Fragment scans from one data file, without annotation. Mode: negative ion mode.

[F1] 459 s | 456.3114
(368.317, 100);(369.320, 23);(370.323, 4);(429.301, 29);(430.304, 7);(433.295, 53);(434.299, 15);(453.252, 18);(454.255, 5);(456.312, 30)

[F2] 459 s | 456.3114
(99.926, 63);(100.926, 27);(115.921, 80);(116.921, 31);(116.929, 100);(117.929, 49);(338.286, 15);(370.276, 4);(438.239, 29);(438.302, 3);(452.217, 4);(456.314, 52)

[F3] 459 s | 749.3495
(605.444, 19);(641.420, 100);(677.396, 90);(713.373, 19)

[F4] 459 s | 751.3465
(311.222, 10);(605.443, 23);(641.420, 55);(643.419, 24);(677.395, 45);(679.394, 52);(713.372, 27);(715.371, 95);(751.343, 100)

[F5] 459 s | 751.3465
(641.419, 38);(677.396, 28);(679.394, 30);(715.370, 51);(751.340, 100)

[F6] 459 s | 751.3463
(78.959, 100);(641.419, 68)

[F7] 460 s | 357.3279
(99.926, 8);(100.926, 7);(101.924, 10);(115.921, 5);(116.921, 3);(116.929, 10);(117.919, 4);(117.929, 11);(118.926, 15);(311.322, 4);(357.329, 100)

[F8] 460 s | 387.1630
(351.187, 100)

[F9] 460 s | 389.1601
(328.241, 57);(345.282, 100)

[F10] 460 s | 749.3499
(351.186, 17);(352.190, 3);(353.183, 11);(355.322, 100);(356.325, 24);(357.328, 3);(368.317, 6)

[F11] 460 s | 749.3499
(152.996, 14);(171.103, 57);(241.012, 31);(279.233, 51);(605.443, 20);(641.420, 68);(677.396, 92);(713.372, 100)

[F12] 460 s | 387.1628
(387.306, 100)
